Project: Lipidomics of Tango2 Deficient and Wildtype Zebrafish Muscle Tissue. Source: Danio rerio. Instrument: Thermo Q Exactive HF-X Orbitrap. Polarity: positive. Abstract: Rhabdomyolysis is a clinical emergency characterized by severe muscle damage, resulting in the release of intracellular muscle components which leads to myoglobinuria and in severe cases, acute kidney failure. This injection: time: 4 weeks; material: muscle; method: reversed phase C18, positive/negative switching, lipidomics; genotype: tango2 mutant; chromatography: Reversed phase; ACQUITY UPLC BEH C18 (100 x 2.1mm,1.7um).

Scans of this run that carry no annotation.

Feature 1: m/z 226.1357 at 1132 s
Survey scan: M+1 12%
| m/z | rel. int. |
|---|---|
| 151.0887 | 1 |
| 208.1248 | 1 |
| 217.9209 | 1 |
| 226.1358 | 100 |

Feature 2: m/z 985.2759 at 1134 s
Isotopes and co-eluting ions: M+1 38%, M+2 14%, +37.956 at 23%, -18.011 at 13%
| m/z | rel. int. |
|---|---|
| 73.0473 | 66 |
| 91.0580 | 100 |
| 149.0451 | 32 |
| 167.0548 | 57 |
| 168.0560 | 29 |
| 225.0419 | 42 |
| 226.0432 | 37 |
| 227.0409 | 24 |
| 239.0969 | 89 |
| 240.0948 | 29 |
| 241.0916 | 36 |
| 285.0099 | 23 |
| 299.0607 | 80 |
| 300.0619 | 67 |
| 301.0594 | 81 |
| 301.6859 | 32 |
| 302.0589 | 33 |
| 356.0688 | 39 |
| 357.0685 | 40 |
| 358.0714 | 23 |
| 359.0270 | 51 |
| 360.0276 | 32 |
| 361.0241 | 60 |
| 362.0280 | 35 |
| 363.0262 | 28 |
| 432.0847 | 24 |
| 703.1346 | 28 |
| 703.2504 | 36 |

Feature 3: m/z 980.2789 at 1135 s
| m/z | rel. int. |
|---|---|
| 73.0475 | 42 |
| 91.0579 | 31 |
| 149.0450 | 24 |
| 167.0559 | 46 |
| 216.9192 | 5 |
| 216.9453 | 8 |
| 221.0840 | 19 |
| 225.0432 | 43 |
| 227.0220 | 5 |
| 239.0951 | 60 |
| 268.9796 | 4 |
| 281.0508 | 11 |
| 285.0102 | 24 |
| 295.1038 | 4 |
| 299.0622 | 100 |
| 324.9871 | 4 |
| 341.0190 | 8 |
| 342.9949 | 4 |
| 344.9768 | 16 |
| 355.0702 | 44 |
| 359.0287 | 74 |
| 373.0809 | 2 |
| 400.9822 | 2 |
| 415.0391 | 20 |
| 418.9945 | 8 |
| 429.0890 | 20 |
| 475.0036 | 3 |
| 489.0554 | 2 |

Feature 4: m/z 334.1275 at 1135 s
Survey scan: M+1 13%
| m/z | rel. int. |
|---|---|
| 274.1087 | 3 |
| 294.1150 | 100 |
| 314.1212 | 74 |
| 334.1275 | 35 |

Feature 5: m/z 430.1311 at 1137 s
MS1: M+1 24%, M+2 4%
| m/z | rel. int. |
|---|---|
| 97.0112 | 100 |
| 430.1316 | 6 |

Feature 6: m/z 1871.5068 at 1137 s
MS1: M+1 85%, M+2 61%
| m/z | rel. int. |
|---|---|
| 149.0448 | 32 |
| 167.0557 | 52 |
| 168.0558 | 9 |
| 217.6725 | 22 |
| 217.6989 | 14 |
| 221.0847 | 28 |
| 222.0849 | 8 |
| 225.0433 | 81 |
| 226.0443 | 17 |
| 227.0212 | 8 |
| 239.0953 | 100 |
| 240.0960 | 20 |
| 241.0931 | 9 |
| 281.0523 | 16 |
| 285.0091 | 27 |
| 299.0619 | 95 |
| 299.0976 | 7 |
| 300.0624 | 26 |
| 301.0596 | 15 |
| 344.9787 | 10 |
| 355.0712 | 40 |
| 356.0718 | 21 |
| 357.0677 | 7 |
| 359.0292 | 59 |
| 360.0293 | 22 |
| 361.0270 | 9 |
| 415.0382 | 8 |
| 429.0906 | 13 |

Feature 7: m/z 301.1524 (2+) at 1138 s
| m/z | rel. int. |
|---|---|
| 56.0502 | 6 |
| 57.0707 | 2 |
| 70.0659 | 19 |
| 84.0814 | 29 |
| 85.0767 | 34 |
| 87.0923 | 2 |
| 97.0112 | 7 |
| 104.0711 | 2 |
| 169.0829 | 2 |
| 187.0914 | 2 |
| 190.0868 | 10 |
| 198.0732 | 2 |
| 201.0993 | 5 |
| 208.0977 | 3 |
| 216.0833 | 2 |
| 217.1628 | 2 |
| 217.1884 | 6 |
| 218.0792 | 6 |
| 229.1037 | 6 |
| 240.2326 | 3 |
| 241.1337 | 7 |
| 243.1303 | 2 |
| 259.1449 | 3 |
| 261.1400 | 11 |
| 277.1550 | 25 |
| 281.1459 | 14 |
| 299.1567 | 2 |
| 301.1524 | 100 |

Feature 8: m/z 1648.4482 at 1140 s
| m/z | rel. int. |
|---|---|
| 149.0451 | 30 |
| 167.0557 | 52 |
| 221.0845 | 33 |
| 225.0432 | 75 |
| 226.0446 | 13 |
| 227.0228 | 11 |
| 239.0952 | 92 |
| 240.0953 | 15 |
| 281.0526 | 12 |
| 285.0098 | 27 |
| 286.0110 | 8 |
| 295.1051 | 8 |
| 299.0622 | 100 |
| 300.0629 | 23 |
| 301.0606 | 12 |
| 341.0180 | 7 |
| 344.9776 | 13 |
| 355.0708 | 52 |
| 356.0712 | 18 |
| 357.0678 | 9 |
| 359.0289 | 62 |
| 360.0291 | 18 |
| 361.0276 | 12 |
| 415.0385 | 13 |
| 418.9953 | 12 |
| 429.0916 | 15 |
| 712.3334 | 5 |
| 712.4756 | 6 |

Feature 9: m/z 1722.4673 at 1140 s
| m/z | rel. int. |
|---|---|
| 149.0450 | 27 |
| 167.0558 | 49 |
| 221.0848 | 31 |
| 225.0431 | 66 |
| 226.0449 | 9 |
| 227.0229 | 8 |
| 239.0954 | 91 |
| 240.0950 | 16 |
| 241.0939 | 6 |
| 281.0523 | 15 |
| 285.0101 | 27 |
| 299.0621 | 100 |
| 300.0623 | 21 |
| 301.0605 | 9 |
| 301.6799 | 7 |
| 341.0201 | 7 |
| 344.9766 | 12 |
| 355.0706 | 52 |
| 356.0708 | 15 |
| 357.0692 | 7 |
| 359.0291 | 51 |
| 360.0302 | 17 |
| 361.0273 | 7 |
| 415.0365 | 12 |
| 416.0378 | 6 |
| 418.9976 | 9 |
| 429.0904 | 14 |
| 430.0898 | 7 |

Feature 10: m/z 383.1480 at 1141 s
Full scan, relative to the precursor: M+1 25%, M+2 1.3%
| m/z | rel. int. |
|---|---|
| 81.0705 | 1 |
| 210.0904 | 1 |
| 343.1357 | 30 |
| 360.0307 | 1 |
| 363.1419 | 14 |
| 383.1481 | 100 |

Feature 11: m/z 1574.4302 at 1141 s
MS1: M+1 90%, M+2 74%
| m/z | rel. int. |
|---|---|
| 149.0451 | 25 |
| 167.0556 | 54 |
| 221.0843 | 35 |
| 222.0865 | 9 |
| 225.0432 | 78 |
| 226.0441 | 14 |
| 227.0224 | 9 |
| 239.0952 | 100 |
| 240.0966 | 22 |
| 241.0926 | 7 |
| 281.0518 | 14 |
| 285.0101 | 33 |
| 295.1031 | 7 |
| 299.0621 | 98 |
| 300.0626 | 28 |
| 301.0592 | 13 |
| 344.9767 | 16 |
| 355.0700 | 54 |
| 356.0704 | 19 |
| 357.0676 | 9 |
| 359.0285 | 61 |
| 360.0299 | 19 |
| 361.0258 | 10 |
| 415.0383 | 15 |
| 416.0399 | 8 |
| 418.9941 | 9 |
| 429.0894 | 12 |
| 711.0415 | 10 |

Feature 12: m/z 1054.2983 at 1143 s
| m/z | rel. int. |
|---|---|
| 73.0475 | 41 |
| 91.0580 | 31 |
| 149.0453 | 28 |
| 167.0557 | 43 |
| 207.0325 | 2 |
| 221.0846 | 17 |
| 225.0434 | 44 |
| 227.0224 | 5 |
| 239.0953 | 73 |
| 281.0522 | 11 |
| 283.0287 | 3 |
| 285.0100 | 32 |
| 295.1033 | 3 |
| 299.0621 | 100 |
| 324.9893 | 3 |
| 341.0178 | 10 |
| 342.9983 | 3 |
| 344.9777 | 18 |
| 355.0216 | 4 |
| 355.0706 | 78 |
| 359.0290 | 64 |
| 373.0808 | 3 |
| 400.9852 | 5 |
| 415.0365 | 24 |
| 418.9945 | 8 |
| 429.0887 | 15 |
| 475.0057 | 3 |
| 503.1068 | 3 |

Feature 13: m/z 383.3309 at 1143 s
| m/z | rel. int. |
|---|---|
| 81.0706 | 3 |
| 210.0903 | 4 |
| 343.1356 | 100 |
| 344.1388 | 9 |
| 360.0304 | 3 |
| 363.1420 | 49 |
| 364.1452 | 4 |
| 383.3305 | 24 |

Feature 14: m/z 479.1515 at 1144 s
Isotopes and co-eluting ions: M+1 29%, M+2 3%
| m/z | rel. int. |
|---|---|
| 97.0112 | 100 |
| 479.1520 | 7 |

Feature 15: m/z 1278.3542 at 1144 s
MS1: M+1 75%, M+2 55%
| m/z | rel. int. |
|---|---|
| 91.0579 | 23 |
| 149.0450 | 31 |
| 167.0559 | 60 |
| 221.0843 | 33 |
| 225.0429 | 59 |
| 226.0424 | 15 |
| 227.0208 | 7 |
| 239.0952 | 100 |
| 240.0958 | 19 |
| 241.0919 | 11 |
| 268.9794 | 7 |
| 281.0527 | 15 |
| 285.0095 | 34 |
| 286.0107 | 6 |
| 299.0617 | 96 |
| 300.0621 | 28 |
| 301.0608 | 19 |
| 344.9749 | 15 |
| 355.0708 | 61 |
| 356.0714 | 25 |
| 357.0684 | 16 |
| 359.0284 | 73 |
| 360.0300 | 23 |
| 361.0275 | 17 |
| 415.0364 | 14 |
| 418.9937 | 9 |
| 419.9958 | 8 |
| 429.0875 | 11 |

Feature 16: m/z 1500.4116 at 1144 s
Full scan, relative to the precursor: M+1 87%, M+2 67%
| m/z | rel. int. |
|---|---|
| 149.0452 | 25 |
| 167.0555 | 53 |
| 218.8232 | 15 |
| 221.0853 | 28 |
| 225.0429 | 71 |
| 226.0446 | 12 |
| 239.0955 | 100 |
| 240.0954 | 15 |
| 241.0942 | 8 |
| 281.0525 | 14 |
| 285.0092 | 31 |
| 295.1046 | 7 |
| 299.0619 | 90 |
| 300.0614 | 23 |
| 301.0598 | 14 |
| 341.0177 | 6 |
| 344.9780 | 10 |
| 355.0705 | 56 |
| 356.0707 | 20 |
| 357.0701 | 10 |
| 359.0288 | 62 |
| 360.0314 | 21 |
| 361.0285 | 7 |
| 415.0384 | 14 |
| 416.0392 | 7 |
| 418.9948 | 8 |
| 429.0906 | 10 |
| 431.0880 | 6 |

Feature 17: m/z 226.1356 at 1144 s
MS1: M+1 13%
| m/z | rel. int. |
|---|---|
| 151.0883 | 1 |
| 208.1248 | 1 |
| 217.9279 | 1 |
| 226.1358 | 100 |

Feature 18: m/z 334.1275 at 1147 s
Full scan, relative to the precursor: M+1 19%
| m/z | rel. int. |
|---|---|
| 274.1093 | 4 |
| 294.1151 | 100 |
| 314.1213 | 73 |
| 334.1277 | 35 |

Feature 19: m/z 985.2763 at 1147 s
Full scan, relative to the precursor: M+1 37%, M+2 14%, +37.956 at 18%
| m/z | rel. int. |
|---|---|
| 73.0476 | 77 |
| 91.0581 | 100 |
| 149.0460 | 31 |
| 167.0562 | 76 |
| 168.0559 | 35 |
| 169.0524 | 31 |
| 221.0856 | 28 |
| 225.0437 | 63 |
| 226.0432 | 26 |
| 227.0412 | 28 |
| 239.0956 | 72 |
| 240.0961 | 41 |
| 241.0919 | 56 |
| 242.0931 | 28 |
| 299.0618 | 88 |
| 300.0630 | 55 |
| 301.0594 | 90 |
| 301.6830 | 59 |
| 302.0590 | 37 |
| 355.0686 | 26 |
| 356.0685 | 34 |
| 357.0688 | 51 |
| 358.0678 | 39 |
| 359.0267 | 46 |
| 360.0288 | 49 |
| 361.0282 | 71 |
| 703.1247 | 34 |
| 815.7589 | 26 |

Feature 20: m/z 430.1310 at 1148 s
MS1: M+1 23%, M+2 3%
| m/z | rel. int. |
|---|---|
| 97.0112 | 100 |
| 430.1311 | 6 |

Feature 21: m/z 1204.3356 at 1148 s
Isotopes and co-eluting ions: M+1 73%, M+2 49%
| m/z | rel. int. |
|---|---|
| 91.0579 | 30 |
| 149.0453 | 31 |
| 167.0558 | 54 |
| 221.0853 | 26 |
| 225.0433 | 59 |
| 226.0441 | 12 |
| 239.0953 | 70 |
| 240.0961 | 21 |
| 241.0929 | 10 |
| 281.0522 | 15 |
| 285.0096 | 31 |
| 286.0109 | 7 |
| 299.0620 | 100 |
| 300.0631 | 30 |
| 301.0600 | 21 |
| 344.9758 | 13 |
| 355.0699 | 56 |
| 356.0709 | 21 |
| 357.0654 | 13 |
| 359.0287 | 69 |
| 360.0294 | 30 |
| 361.0285 | 19 |
| 415.0384 | 16 |
| 416.0357 | 8 |
| 418.9952 | 8 |
| 429.0901 | 15 |
| 430.0901 | 7 |
| 712.6583 | 10 |

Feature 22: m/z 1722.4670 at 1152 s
| m/z | rel. int. |
|---|---|
| 149.0452 | 30 |
| 167.0559 | 49 |
| 221.0851 | 35 |
| 222.0863 | 6 |
| 225.0432 | 76 |
| 226.0444 | 11 |
| 227.0229 | 9 |
| 239.0952 | 91 |
| 240.0963 | 16 |
| 241.0917 | 6 |
| 281.0524 | 13 |
| 285.0093 | 27 |
| 286.0109 | 7 |
| 295.1041 | 7 |
| 299.0621 | 100 |
| 300.0620 | 24 |
| 301.0605 | 10 |
| 344.9774 | 17 |
| 355.0703 | 52 |
| 356.0686 | 14 |
| 357.0703 | 9 |
| 359.0289 | 65 |
| 360.0307 | 17 |
| 361.0263 | 9 |
| 415.0359 | 13 |
| 416.0392 | 7 |
| 418.9929 | 12 |
| 429.0912 | 11 |

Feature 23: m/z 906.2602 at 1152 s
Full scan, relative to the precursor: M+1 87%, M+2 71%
| m/z | rel. int. |
|---|---|
| 66.0451 | 5 |
| 73.0476 | 43 |
| 91.0581 | 58 |
| 149.0453 | 21 |
| 167.0557 | 46 |
| 168.1745 | 5 |
| 221.0850 | 19 |
| 225.0433 | 39 |
| 239.0955 | 69 |
| 253.2687 | 5 |
| 281.0530 | 12 |
| 285.0106 | 39 |
| 299.0620 | 67 |
| 341.0178 | 11 |
| 342.9996 | 6 |
| 344.9754 | 5 |
| 355.0702 | 84 |
| 359.0292 | 100 |
| 410.9806 | 4 |
| 415.0374 | 11 |
| 418.9976 | 15 |
| 429.0895 | 29 |
| 580.2333 | 5 |
| 702.4088 | 11 |

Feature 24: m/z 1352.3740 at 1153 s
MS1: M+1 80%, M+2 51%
| m/z | rel. int. |
|---|---|
| 149.0452 | 28 |
| 167.0555 | 66 |
| 168.0567 | 9 |
| 221.0842 | 32 |
| 225.0433 | 67 |
| 226.0437 | 13 |
| 227.0221 | 9 |
| 239.0953 | 98 |
| 240.0967 | 21 |
| 241.0942 | 10 |
| 281.0522 | 10 |
| 285.0093 | 32 |
| 286.0108 | 7 |
| 299.0623 | 100 |
| 300.0626 | 29 |
| 301.0604 | 14 |
| 341.0182 | 7 |
| 344.9761 | 12 |
| 355.0704 | 64 |
| 356.0717 | 23 |
| 357.0701 | 12 |
| 359.0291 | 68 |
| 360.0291 | 24 |
| 361.0262 | 13 |
| 415.0384 | 17 |
| 418.9947 | 12 |
| 429.0872 | 14 |
| 430.0905 | 8 |

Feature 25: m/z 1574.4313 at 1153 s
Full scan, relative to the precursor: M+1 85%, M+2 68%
| m/z | rel. int. |
|---|---|
| 149.0448 | 29 |
| 167.0558 | 54 |
| 221.0843 | 25 |
| 225.0432 | 64 |
| 226.0434 | 14 |
| 227.0210 | 7 |
| 239.0951 | 100 |
| 240.0956 | 17 |
| 241.0928 | 7 |
| 281.0521 | 10 |
| 285.0091 | 28 |
| 299.0621 | 89 |
| 300.0627 | 24 |
| 301.0586 | 8 |
| 301.6275 | 10 |
| 341.0193 | 7 |
| 344.9769 | 11 |
| 345.9788 | 5 |
| 355.0704 | 55 |
| 356.0717 | 17 |
| 357.0688 | 9 |
| 359.0290 | 60 |
| 360.0290 | 17 |
| 361.0285 | 12 |
| 415.0366 | 10 |
| 418.9983 | 9 |
| 429.0896 | 8 |
| 711.0844 | 10 |

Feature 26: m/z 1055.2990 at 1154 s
| m/z | rel. int. |
|---|---|
| 73.0475 | 57 |
| 91.0579 | 35 |
| 149.0451 | 32 |
| 167.0558 | 47 |
| 168.0560 | 7 |
| 221.0850 | 27 |
| 222.0856 | 7 |
| 225.0431 | 47 |
| 226.0436 | 11 |
| 239.0953 | 77 |
| 240.0966 | 19 |
| 281.0511 | 13 |
| 285.0096 | 33 |
| 286.0102 | 10 |
| 299.0621 | 100 |
| 300.0627 | 38 |
| 341.0196 | 7 |
| 344.9772 | 14 |
| 345.9766 | 9 |
| 355.0709 | 71 |
| 356.0717 | 37 |
| 359.0288 | 58 |
| 360.0292 | 27 |
| 415.0388 | 14 |
| 416.0391 | 9 |
| 418.9957 | 7 |
| 429.0888 | 10 |
| 430.0893 | 9 |

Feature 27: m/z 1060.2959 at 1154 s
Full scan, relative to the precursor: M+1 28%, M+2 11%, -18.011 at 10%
| m/z | rel. int. |
|---|---|
| 79.8774 | 25 |
| 81.8814 | 22 |
| 86.0028 | 27 |
| 91.0577 | 87 |
| 101.9129 | 25 |
| 117.1173 | 26 |
| 130.1040 | 26 |
| 149.0454 | 24 |
| 167.0556 | 55 |
| 225.0425 | 48 |
| 226.0459 | 27 |
| 227.0408 | 43 |
| 239.0954 | 69 |
| 241.0929 | 59 |
| 299.0632 | 44 |
| 300.0631 | 64 |
| 301.0599 | 100 |
| 355.0698 | 32 |
| 356.0702 | 44 |
| 357.0661 | 67 |
| 358.0710 | 33 |
| 360.0274 | 52 |
| 361.0269 | 60 |
| 362.0261 | 28 |
| 759.0218 | 33 |
| 914.8507 | 28 |
| 946.9215 | 29 |

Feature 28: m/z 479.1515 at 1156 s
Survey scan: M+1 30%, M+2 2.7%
| m/z | rel. int. |
|---|---|
| 97.0112 | 100 |
| 479.1529 | 8 |

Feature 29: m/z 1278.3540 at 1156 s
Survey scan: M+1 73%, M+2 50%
| m/z | rel. int. |
|---|---|
| 91.0581 | 19 |
| 149.0452 | 26 |
| 167.0559 | 55 |
| 221.0849 | 24 |
| 225.0432 | 57 |
| 226.0432 | 9 |
| 239.0955 | 82 |
| 240.0958 | 18 |
| 241.0933 | 9 |
| 281.0519 | 12 |
| 285.0094 | 29 |
| 295.1028 | 6 |
| 299.0622 | 100 |
| 300.0637 | 24 |
| 301.0604 | 18 |
| 341.0183 | 6 |
| 344.9773 | 13 |
| 355.0705 | 49 |
| 356.0719 | 19 |
| 357.0675 | 16 |
| 359.0293 | 58 |
| 360.0288 | 20 |
| 361.0270 | 14 |
| 415.0368 | 13 |
| 416.0374 | 8 |
| 417.0336 | 7 |
| 418.9950 | 9 |
| 429.0893 | 9 |

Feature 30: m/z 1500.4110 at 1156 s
| m/z | rel. int. |
|---|---|
| 149.0450 | 27 |
| 167.0556 | 54 |
| 168.0560 | 7 |
| 218.8341 | 9 |
| 221.0846 | 30 |
| 222.0861 | 7 |
| 225.0431 | 62 |
| 226.0435 | 11 |
| 239.0953 | 95 |
| 240.0951 | 17 |
| 241.0938 | 9 |
| 281.0507 | 15 |
| 285.0093 | 29 |
| 286.0105 | 8 |
| 299.0621 | 100 |
| 300.0623 | 25 |
| 301.0598 | 12 |
| 344.9760 | 11 |
| 355.0706 | 55 |
| 356.0700 | 17 |
| 357.0688 | 10 |
| 359.0291 | 64 |
| 360.0287 | 19 |
| 361.0285 | 11 |
| 415.0389 | 14 |
| 418.9965 | 10 |
| 429.0886 | 15 |
| 430.0870 | 7 |

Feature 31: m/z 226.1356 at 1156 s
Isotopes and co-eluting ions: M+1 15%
| m/z | rel. int. |
|---|---|
| 151.0887 | 1 |
| 208.1249 | 1 |
| 217.9335 | 1 |
| 226.1358 | 100 |

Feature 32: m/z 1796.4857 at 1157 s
| m/z | rel. int. |
|---|---|
| 149.0451 | 30 |
| 167.0558 | 47 |
| 168.0567 | 5 |
| 215.5012 | 28 |
| 215.5277 | 7 |
| 221.0844 | 38 |
| 222.0855 | 6 |
| 225.0432 | 76 |
| 226.0438 | 12 |
| 227.0219 | 10 |
| 239.0951 | 100 |
| 240.0961 | 16 |
| 268.9777 | 5 |
| 281.0510 | 13 |
| 285.0099 | 33 |
| 299.0620 | 98 |
| 300.0630 | 22 |
| 301.0617 | 9 |
| 341.0180 | 6 |
| 344.9769 | 13 |
| 355.0703 | 42 |
| 356.0732 | 15 |
| 359.0286 | 56 |
| 360.0280 | 17 |
| 361.0269 | 9 |
| 415.0378 | 12 |
| 418.9965 | 9 |
| 429.0890 | 13 |

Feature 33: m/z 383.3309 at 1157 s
| m/z | rel. int. |
|---|---|
| 81.0707 | 3 |
| 210.0900 | 5 |
| 343.1355 | 100 |
| 344.1392 | 10 |
| 360.0273 | 4 |
| 363.1418 | 51 |
| 364.1458 | 4 |
| 383.3305 | 26 |

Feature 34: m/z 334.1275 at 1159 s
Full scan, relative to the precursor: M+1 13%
| m/z | rel. int. |
|---|---|
| 274.1091 | 4 |
| 294.1151 | 100 |
| 314.1214 | 73 |
| 334.1277 | 35 |

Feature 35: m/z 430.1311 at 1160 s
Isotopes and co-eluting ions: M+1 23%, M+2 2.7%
| m/z | rel. int. |
|---|---|
| 97.0112 | 100 |
| 430.1314 | 6 |

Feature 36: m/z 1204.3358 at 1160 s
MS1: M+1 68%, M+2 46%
| m/z | rel. int. |
|---|---|
| 91.0579 | 34 |
| 149.0450 | 26 |
| 167.0558 | 53 |
| 168.0568 | 7 |
| 221.0846 | 30 |
| 222.0867 | 7 |
| 225.0430 | 60 |
| 226.0444 | 10 |
| 227.0215 | 8 |
| 239.0950 | 80 |
| 240.0961 | 18 |
| 241.0936 | 12 |
| 281.0522 | 11 |
| 285.0092 | 28 |
| 286.0114 | 8 |
| 299.0621 | 100 |
| 300.0622 | 29 |
| 301.0605 | 19 |
| 344.9762 | 17 |
| 355.0703 | 53 |
| 356.0701 | 16 |
| 357.0680 | 17 |
| 359.0288 | 66 |
| 360.0293 | 31 |
| 361.0270 | 17 |
| 415.0393 | 15 |
| 418.9952 | 10 |
| 429.0866 | 17 |

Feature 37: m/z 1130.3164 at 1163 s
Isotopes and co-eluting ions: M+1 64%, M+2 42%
| m/z | rel. int. |
|---|---|
| 91.0580 | 46 |
| 149.0451 | 33 |
| 167.0558 | 56 |
| 221.0851 | 29 |
| 225.0430 | 57 |
| 226.0436 | 12 |
| 239.0952 | 82 |
| 240.0962 | 23 |
| 241.0932 | 13 |
| 281.0518 | 12 |
| 285.0101 | 37 |
| 286.0104 | 10 |
| 299.0623 | 100 |
| 300.0621 | 34 |
| 301.0594 | 19 |
| 341.0197 | 8 |
| 344.9766 | 12 |
| 355.0705 | 66 |
| 356.0712 | 28 |
| 357.0682 | 27 |
| 359.0284 | 76 |
| 360.0288 | 32 |
| 361.0262 | 23 |
| 415.0369 | 13 |
| 418.9965 | 10 |
| 429.0898 | 22 |
| 430.0871 | 10 |
| 431.0872 | 12 |

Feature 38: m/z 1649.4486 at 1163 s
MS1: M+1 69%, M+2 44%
| m/z | rel. int. |
|---|---|
| 149.0451 | 31 |
| 167.0555 | 55 |
| 221.0847 | 34 |
| 222.0856 | 9 |
| 225.0431 | 71 |
| 226.0433 | 16 |
| 227.0210 | 9 |
| 239.0950 | 100 |
| 240.0964 | 25 |
| 241.0924 | 14 |
| 281.0520 | 16 |
| 285.0098 | 35 |
| 286.0100 | 10 |
| 299.0619 | 98 |
| 300.0614 | 34 |
| 301.0598 | 19 |
| 344.9781 | 19 |
| 355.0710 | 52 |
| 356.0718 | 22 |
| 357.0684 | 15 |
| 359.0291 | 64 |
| 360.0290 | 25 |
| 361.0280 | 13 |
| 415.0361 | 9 |
| 416.0367 | 8 |
| 418.9969 | 9 |
| 429.0917 | 8 |
| 712.3622 | 8 |

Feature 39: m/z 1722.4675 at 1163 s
| m/z | rel. int. |
|---|---|
| 149.0451 | 28 |
| 167.0558 | 54 |
| 221.0848 | 31 |
| 225.0431 | 79 |
| 226.0433 | 11 |
| 227.0219 | 11 |
| 239.0952 | 100 |
| 240.0963 | 19 |
| 241.0927 | 6 |
| 281.0511 | 16 |
| 285.0094 | 29 |
| 286.0105 | 7 |
| 295.1023 | 5 |
| 299.0620 | 95 |
| 300.0631 | 24 |
| 301.0597 | 13 |
| 341.0178 | 5 |
| 344.9777 | 13 |
| 355.0700 | 51 |
| 356.0703 | 19 |
| 357.0666 | 8 |
| 359.0287 | 61 |
| 360.0301 | 22 |
| 361.0261 | 8 |
| 415.0368 | 14 |
| 418.9949 | 9 |
| 429.0904 | 13 |
| 430.0914 | 5 |

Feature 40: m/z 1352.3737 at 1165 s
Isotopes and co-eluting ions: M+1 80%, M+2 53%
| m/z | rel. int. |
|---|---|
| 149.0454 | 28 |
| 167.0557 | 59 |
| 221.0844 | 35 |
| 222.0859 | 9 |
| 225.0431 | 70 |
| 226.0441 | 15 |
| 227.0227 | 9 |
| 239.0952 | 92 |
| 240.0965 | 20 |
| 241.0938 | 11 |
| 281.0519 | 15 |
| 285.0091 | 31 |
| 286.0103 | 8 |
| 299.0621 | 100 |
| 300.0623 | 29 |
| 301.0599 | 15 |
| 344.9756 | 16 |
| 355.0702 | 65 |
| 356.0715 | 23 |
| 357.0664 | 15 |
| 359.0287 | 70 |
| 360.0287 | 23 |
| 361.0268 | 15 |
| 415.0398 | 15 |
| 418.9955 | 9 |
| 429.0892 | 15 |
| 430.0912 | 10 |
| 708.4826 | 8 |

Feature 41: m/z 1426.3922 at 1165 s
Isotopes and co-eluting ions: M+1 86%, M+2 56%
| m/z | rel. int. |
|---|---|
| 149.0450 | 28 |
| 167.0558 | 55 |
| 221.0850 | 28 |
| 222.0853 | 7 |
| 225.0430 | 70 |
| 226.0434 | 13 |
| 227.0229 | 9 |
| 239.0953 | 94 |
| 240.0963 | 20 |
| 241.0930 | 8 |
| 281.0521 | 10 |
| 285.0092 | 30 |
| 286.0108 | 9 |
| 299.0618 | 100 |
| 300.0633 | 29 |
| 301.0591 | 10 |
| 341.0178 | 9 |
| 344.9775 | 15 |
| 355.0703 | 60 |
| 356.0722 | 17 |
| 357.0717 | 13 |
| 359.0288 | 70 |
| 360.0296 | 24 |
| 361.0255 | 16 |
| 415.0376 | 16 |
| 418.9949 | 9 |
| 429.0903 | 15 |
| 710.9421 | 9 |

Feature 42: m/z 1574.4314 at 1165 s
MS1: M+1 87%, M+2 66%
| m/z | rel. int. |
|---|---|
| 149.0448 | 30 |
| 167.0558 | 57 |
| 221.0847 | 33 |
| 222.0859 | 7 |
| 225.0433 | 73 |
| 226.0436 | 11 |
| 227.0211 | 10 |
| 239.0953 | 100 |
| 240.0953 | 19 |
| 281.0515 | 10 |
| 285.0102 | 36 |
| 286.0094 | 8 |
| 299.0621 | 94 |
| 300.0629 | 28 |
| 301.0604 | 13 |
| 301.6298 | 12 |
| 341.0198 | 8 |
| 344.9774 | 13 |
| 355.0709 | 50 |
| 356.0711 | 18 |
| 357.0679 | 13 |
| 359.0290 | 59 |
| 360.0281 | 23 |
| 361.0266 | 9 |
| 415.0359 | 14 |
| 418.9974 | 7 |
| 429.0865 | 13 |
| 711.0572 | 13 |

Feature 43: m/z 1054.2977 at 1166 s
| m/z | rel. int. |
|---|---|
| 73.0475 | 48 |
| 91.0580 | 31 |
| 149.0451 | 30 |
| 167.0557 | 41 |
| 221.0850 | 27 |
| 225.0432 | 45 |
| 227.0236 | 4 |
| 239.0953 | 70 |
| 266.9985 | 3 |
| 281.0519 | 14 |
| 285.0096 | 33 |
| 295.1019 | 4 |
| 299.0620 | 100 |
| 324.9857 | 3 |
| 326.9664 | 3 |
| 341.0197 | 6 |
| 342.9968 | 3 |
| 344.9773 | 20 |
| 355.0702 | 91 |
| 359.0289 | 65 |
| 369.1234 | 2 |
| 373.0809 | 2 |
| 400.9844 | 5 |
| 415.0374 | 18 |
| 418.9962 | 10 |
| 429.0888 | 18 |
| 460.9508 | 2 |
| 672.9815 | 2 |

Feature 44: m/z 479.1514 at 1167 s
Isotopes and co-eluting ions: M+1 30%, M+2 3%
| m/z | rel. int. |
|---|---|
| 97.0112 | 100 |
| 479.1516 | 8 |

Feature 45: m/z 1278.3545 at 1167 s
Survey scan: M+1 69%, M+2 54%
| m/z | rel. int. |
|---|---|
| 91.0581 | 19 |
| 149.0452 | 19 |
| 167.0558 | 54 |
| 221.0846 | 26 |
| 225.0431 | 61 |
| 226.0441 | 10 |
| 239.0952 | 80 |
| 240.0962 | 19 |
| 241.0939 | 11 |
| 281.0513 | 10 |
| 285.0100 | 28 |
| 286.0111 | 8 |
| 299.0620 | 100 |
| 300.0627 | 29 |
| 301.0606 | 13 |
| 341.0172 | 9 |
| 344.9762 | 14 |
| 355.0701 | 60 |
| 356.0699 | 24 |
| 357.0680 | 16 |
| 359.0286 | 57 |
| 360.0296 | 23 |
| 361.0274 | 11 |
| 415.0366 | 11 |
| 416.0379 | 7 |
| 418.9974 | 7 |
| 429.0889 | 14 |
| 709.6668 | 12 |

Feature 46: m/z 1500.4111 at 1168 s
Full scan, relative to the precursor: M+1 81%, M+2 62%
| m/z | rel. int. |
|---|---|
| 149.0449 | 32 |
| 167.0557 | 61 |
| 168.0564 | 8 |
| 218.8240 | 14 |
| 221.0842 | 29 |
| 222.0862 | 7 |
| 225.0432 | 67 |
| 226.0446 | 12 |
| 227.0218 | 7 |
| 239.0952 | 100 |
| 240.0957 | 19 |
| 241.0950 | 8 |
| 281.0526 | 11 |
| 285.0104 | 33 |
| 299.0621 | 99 |
| 300.0625 | 25 |
| 301.0602 | 13 |
| 341.0198 | 7 |
| 344.9774 | 15 |
| 355.0699 | 53 |
| 356.0703 | 19 |
| 357.0699 | 14 |
| 359.0288 | 65 |
| 360.0298 | 21 |
| 361.0269 | 10 |
| 415.0348 | 14 |
| 418.9972 | 12 |
| 429.0867 | 15 |

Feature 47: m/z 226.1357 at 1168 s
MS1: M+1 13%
| m/z | rel. int. |
|---|---|
| 151.0880 | 1 |
| 184.0893 | 1 |
| 208.1251 | 1 |
| 217.9339 | 1 |
| 226.1358 | 100 |

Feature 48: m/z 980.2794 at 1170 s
| m/z | rel. int. |
|---|---|
| 73.0476 | 36 |
| 91.0579 | 31 |
| 149.0451 | 23 |
| 167.0557 | 39 |
| 216.9216 | 4 |
| 216.9465 | 10 |
| 221.0844 | 17 |
| 225.0433 | 39 |
| 227.0228 | 3 |
| 239.0953 | 54 |
| 268.9777 | 2 |
| 281.0513 | 11 |
| 285.0101 | 25 |
| 295.1036 | 3 |
| 299.0622 | 100 |
| 313.1131 | 2 |
| 341.0188 | 8 |
| 342.9967 | 4 |
| 344.9766 | 14 |
| 355.0706 | 44 |
| 359.0290 | 69 |
| 373.0807 | 2 |
| 400.9867 | 2 |
| 415.0376 | 19 |
| 418.9949 | 8 |
| 429.0881 | 16 |
| 503.1061 | 4 |

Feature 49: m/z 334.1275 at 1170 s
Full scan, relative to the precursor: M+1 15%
| m/z | rel. int. |
|---|---|
| 274.1090 | 3 |
| 294.1152 | 100 |
| 314.1215 | 72 |
| 334.1278 | 34 |

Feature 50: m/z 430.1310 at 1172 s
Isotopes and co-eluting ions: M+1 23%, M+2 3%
| m/z | rel. int. |
|---|---|
| 97.0112 | 100 |
| 430.1318 | 5 |

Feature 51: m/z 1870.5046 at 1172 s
| m/z | rel. int. |
|---|---|
| 149.0450 | 29 |
| 167.0555 | 43 |
| 168.0583 | 5 |
| 221.0848 | 33 |
| 225.0434 | 73 |
| 226.0441 | 16 |
| 227.0216 | 9 |
| 239.0953 | 95 |
| 240.0960 | 15 |
| 281.0522 | 11 |
| 283.0318 | 6 |
| 285.0114 | 23 |
| 295.1030 | 7 |
| 299.0621 | 100 |
| 300.0609 | 22 |
| 301.0612 | 12 |
| 344.9771 | 9 |
| 345.9773 | 6 |
| 355.0704 | 46 |
| 356.0721 | 13 |
| 359.0285 | 63 |
| 360.0302 | 15 |
| 415.0350 | 10 |
| 416.0378 | 6 |
| 418.9980 | 9 |
| 429.0888 | 12 |
| 701.8891 | 6 |
| 1526.2595 | 6 |
